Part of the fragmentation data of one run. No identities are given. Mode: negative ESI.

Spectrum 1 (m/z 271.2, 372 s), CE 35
STRONG, over 33%: 209.2; 225.2; 227.0
MEDIUM, 8 to 33%: 185.2; 190.8; 199.2; 207.6; 213.0; 238.4; 239.0; 253.0
WEAK, up to 8%: 142.5; 169.2; 171.2; 203.4; 210.1; 210.9; 229.3; 256.2

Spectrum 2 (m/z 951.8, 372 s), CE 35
STRONG, over 33%: 906.0
MEDIUM, 8 to 33%: 905.4
WEAK, up to 8%: 623.8

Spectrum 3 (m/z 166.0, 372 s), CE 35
STRONG, over 33%: 57.0; 70.8; 121.1; 133.1; 137.9; 148.8; 151.0; 166.1

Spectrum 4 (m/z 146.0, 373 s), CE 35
STRONG, over 33%: 100.9; 102.0; 126.8
MEDIUM, 8 to 33%: 58.9; 70.8; 74.9; 99.3

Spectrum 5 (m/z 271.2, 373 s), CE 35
STRONG, over 33%: 165.0; 199.2; 209.1; 211.2; 225.3; 227.3; 253.1
MEDIUM, 8 to 33%: 102.8; 116.0; 180.9; 184.5; 200.4; 201.3; 212.9; 223.7; 228.2; 239.6; 254.4; 256.1
WEAK, up to 8%: 100.8; 110.8; 195.0; 249.9

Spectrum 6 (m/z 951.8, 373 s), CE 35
STRONG, over 33%: 906.0
WEAK, up to 8%: 623.8

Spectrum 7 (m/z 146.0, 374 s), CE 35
STRONG, over 33%: 127.1
MEDIUM, 8 to 33%: 101.1; 112.6; 117.0

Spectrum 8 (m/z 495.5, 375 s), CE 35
STRONG, over 33%: 423.5; 433.5; 449.8; 450.7; 451.5; 475.5
MEDIUM, 8 to 33%: 311.3; 395.6; 409.7; 424.8; 426.4; 427.6; 434.3; 435.3; 449.1; 452.7; 476.8; 477.8; 478.5
WEAK, up to 8%: 155.7; 212.1; 255.3; 268.1; 309.3; 326.3; 337.3; 352.5; 356.6; 367.6; 379.6; 380.5; 401.3; 418.3; 421.2; 463.5; 466.5

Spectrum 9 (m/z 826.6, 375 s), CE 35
STRONG, over 33%: 766.6
MEDIUM, 8 to 33%: 764.7; 765.9
WEAK, up to 8%: 279.3

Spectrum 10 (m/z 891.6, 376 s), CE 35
STRONG, over 33%: 756.8
MEDIUM, 8 to 33%: 756.2; 757.8
WEAK, up to 8%: 279.4; 433.4; 494.4; 713.8; 754.7

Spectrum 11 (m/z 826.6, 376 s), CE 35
STRONG, over 33%: 766.6
WEAK, up to 8%: 279.4

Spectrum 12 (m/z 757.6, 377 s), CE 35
STRONG, over 33%: 711.8
MEDIUM, 8 to 33%: 713.1
WEAK, up to 8%: 279.1; 489.5; 626.2; 688.6; 714.3

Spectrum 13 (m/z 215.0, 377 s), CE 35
STRONG, over 33%: 153.1; 171.0; 197.1; 214.9
MEDIUM, 8 to 33%: 86.8; 100.9; 110.7; 139.2; 140.8; 143.2; 152.0; 169.1; 170.1; 185.1; 187.1
WEAK, up to 8%: 143.9; 154.8; 172.9

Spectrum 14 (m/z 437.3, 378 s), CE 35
STRONG, over 33%: 393.6
MEDIUM, 8 to 33%: 337.4; 391.5; 392.6; 394.5
WEAK, up to 8%: 155.1; 239.1; 253.2; 281.1; 295.1; 309.3; 323.6; 349.4; 354.5; 365.4; 366.4; 369.3; 370.6; 377.6; 379.4; 389.8; 407.2; 408.5; 416.3; 417.6; 419.5; 420.4

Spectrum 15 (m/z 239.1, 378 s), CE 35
STRONG, over 33%: 195.1; 207.1; 223.0
MEDIUM, 8 to 33%: 151.1; 153.1; 177.0; 178.8; 182.0; 194.2; 196.1; 197.3; 209.1; 224.1; 239.0

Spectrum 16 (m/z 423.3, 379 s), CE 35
STRONG, over 33%: 379.6
MEDIUM, 8 to 33%: 154.9; 253.0; 281.3; 295.4; 323.4; 355.6; 361.3; 380.5; 403.5; 405.7; 423.6
WEAK, up to 8%: 128.0; 141.1; 211.1; 225.1; 239.4; 241.5; 267.2; 268.1; 286.5; 307.4; 309.2; 334.4; 337.3; 338.9; 351.4; 354.3; 363.4; 364.3; 365.5; 377.6; 394.5; 395.4; 402.8; 406.3

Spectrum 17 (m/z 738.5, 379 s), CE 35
STRONG, over 33%: 279.3
MEDIUM, 8 to 33%: 280.3; 476.5
WEAK, up to 8%: 687.6; 688.7; 692.0; 692.8

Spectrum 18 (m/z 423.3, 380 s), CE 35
STRONG, over 33%: 378.8; 379.5
MEDIUM, 8 to 33%: 127.9; 141.9; 155.0; 211.0; 225.1; 253.3; 267.3; 281.4; 295.3; 351.4; 380.4; 395.4; 405.6; 406.6
WEAK, up to 8%: 183.2; 197.1; 205.2; 212.0; 235.1; 238.3; 239.1; 254.1; 293.4; 323.4; 338.4; 339.2; 340.1; 355.6; 360.6; 361.6; 367.4; 377.4; 403.1; 404.5

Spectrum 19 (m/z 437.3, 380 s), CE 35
STRONG, over 33%: 393.5
MEDIUM, 8 to 33%: 196.9; 392.8; 394.5; 419.6; 420.5
WEAK, up to 8%: 152.9; 180.2; 211.3; 225.2; 240.2; 267.4; 281.0; 292.2; 309.2; 310.3; 315.4; 338.7; 341.7; 349.0; 351.4; 353.4; 361.6; 365.5; 368.3; 375.1; 377.6; 390.1; 391.8; 416.1; 417.5; 418.4; 437.5

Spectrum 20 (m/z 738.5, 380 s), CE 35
STRONG, over 33%: 279.3
MEDIUM, 8 to 33%: 476.4; 687.7
WEAK, up to 8%: 277.3; 280.3; 281.3; 688.8; 692.0

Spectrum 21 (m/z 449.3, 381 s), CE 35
STRONG, over 33%: 405.4
MEDIUM, 8 to 33%: 403.4; 406.5
WEAK, up to 8%: 211.0; 253.1; 295.1; 351.4; 382.5; 404.4

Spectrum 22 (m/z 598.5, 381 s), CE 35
STRONG, over 33%: 552.8
MEDIUM, 8 to 33%: 551.7
WEAK, up to 8%: 187.0; 215.1; 367.7; 369.6; 437.4; 443.5; 461.3; 463.4; 464.4; 465.8; 483.3; 491.6; 525.2; 555.8; 565.9; 577.8; 579.6; 580.4; 581.8

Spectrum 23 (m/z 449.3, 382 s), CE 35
STRONG, over 33%: 405.4
MEDIUM, 8 to 33%: 295.1; 403.4; 406.5
WEAK, up to 8%: 154.9; 183.0; 197.1; 211.0; 225.1; 253.2; 281.2; 351.4; 429.4

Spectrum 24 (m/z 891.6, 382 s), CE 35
STRONG, over 33%: 756.6
MEDIUM, 8 to 33%: 757.8
WEAK, up to 8%: 279.3; 281.3; 713.5; 754.6

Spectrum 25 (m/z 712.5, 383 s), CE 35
STRONG, over 33%: 255.3; 277.3
MEDIUM, 8 to 33%: 278.3; 427.5; 446.6; 452.4; 457.5; 576.7; 665.8; 667.6; 668.7; 670.2; 692.9
WEAK, up to 8%: 256.3; 387.6; 407.6; 434.7; 439.0; 450.5; 467.6; 470.7; 474.8; 477.4; 534.8; 570.9; 577.8; 585.8; 597.9; 643.7; 646.2; 657.3; 663.7; 672.3; 679.7; 691.6; 693.8

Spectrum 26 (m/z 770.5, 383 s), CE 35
STRONG, over 33%: 283.3; 327.4; 460.4; 715.7
MEDIUM, 8 to 33%: 442.4; 565.5
WEAK, up to 8%: 229.1; 284.1; 296.4; 303.1; 328.4; 331.5; 399.8; 403.7; 416.5; 429.5; 443.4; 461.4; 484.6; 485.7; 509.7; 545.5; 553.6; 613.1; 671.8; 726.1; 749.9; 750.9; 753.7

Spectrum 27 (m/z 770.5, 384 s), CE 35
STRONG, over 33%: 283.3; 327.4; 460.5
MEDIUM, 8 to 33%: 328.2; 335.1; 715.9
WEAK, up to 8%: 229.0; 284.5; 303.3; 390.4; 395.9; 403.6; 417.4; 429.5; 442.3; 496.4; 507.6; 530.5; 551.6; 565.6; 570.9; 652.9; 669.7; 687.5; 728.1; 729.9; 750.3; 751.5; 752.2

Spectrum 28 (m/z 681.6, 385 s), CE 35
STRONG, over 33%: 635.8
MEDIUM, 8 to 33%: 636.8
WEAK, up to 8%: 335.4; 663.1; 664.0

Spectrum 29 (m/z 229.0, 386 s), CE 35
STRONG, over 33%: 85.0; 167.2; 183.3; 185.1; 186.0; 187.1; 199.2; 211.0
MEDIUM, 8 to 33%: 139.1; 154.6; 158.0; 182.6; 196.8; 198.2; 201.1

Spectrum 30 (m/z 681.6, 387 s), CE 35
STRONG, over 33%: 635.8
MEDIUM, 8 to 33%: 636.8
WEAK, up to 8%: 335.2; 635.2; 660.4; 663.1

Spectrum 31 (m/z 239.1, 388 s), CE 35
STRONG, over 33%: 177.3; 194.5; 195.2; 207.1; 224.1
MEDIUM, 8 to 33%: 111.0; 138.0; 192.1; 196.2; 223.3; 225.2; 239.2
WEAK, up to 8%: 142.0; 222.0

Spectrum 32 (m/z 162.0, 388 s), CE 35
STRONG, over 33%: 100.9
MEDIUM, 8 to 33%: 118.0

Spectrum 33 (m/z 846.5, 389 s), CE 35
STRONG, over 33%: 475.4; 590.4; 826.7
MEDIUM, 8 to 33%: 339.3; 411.3; 476.3; 516.5; 518.4; 547.3; 591.5; 783.6; 827.7
WEAK, up to 8%: 340.3; 412.4; 473.4; 498.4; 517.4; 519.5; 548.2; 570.5; 723.8; 784.6; 803.6

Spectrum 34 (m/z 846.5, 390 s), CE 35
STRONG, over 33%: 475.3; 590.3
MEDIUM, 8 to 33%: 339.4; 411.3; 476.4; 518.4; 547.3; 591.4; 826.6; 827.8
WEAK, up to 8%: 467.5; 498.4; 516.3; 517.6; 519.4; 527.6; 548.4; 570.4; 588.5; 723.8; 783.6; 802.2; 803.5

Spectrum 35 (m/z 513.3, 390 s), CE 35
STRONG, over 33%: 247.1
MEDIUM, 8 to 33%: 219.1; 248.1
WEAK, up to 8%: 220.1

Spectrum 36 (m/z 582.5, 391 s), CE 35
STRONG, over 33%: 536.6

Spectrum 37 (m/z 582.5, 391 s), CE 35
STRONG, over 33%: 536.6

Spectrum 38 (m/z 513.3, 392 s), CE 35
STRONG, over 33%: 247.1
MEDIUM, 8 to 33%: 219.1; 248.1
WEAK, up to 8%: 470.4

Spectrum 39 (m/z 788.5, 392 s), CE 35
STRONG, over 33%: 281.3; 283.4; 327.3; 478.5
MEDIUM, 8 to 33%: 282.7
WEAK, up to 8%: 229.3; 284.5; 328.4; 460.4; 479.4; 524.5; 728.3; 743.1

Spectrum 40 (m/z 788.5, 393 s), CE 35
STRONG, over 33%: 281.2; 283.2; 327.3; 478.4
MEDIUM, 8 to 33%: 282.5; 460.4
WEAK, up to 8%: 284.3; 328.4; 479.4; 506.6; 524.4; 728.7; 769.6

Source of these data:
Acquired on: Thermo LTQ XL
Run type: pooled QC
This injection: material: Blood (plasma); chromatography: Reversed phase; Agilent Pursuit 5 C18 (150 x 2.1mm, 5um)
Project: Development of Novel Pancreatic Cancer Diagnostic Biomarkers via Lipidomic Profiling - Untargeted metabolomics in mice plasma
Repository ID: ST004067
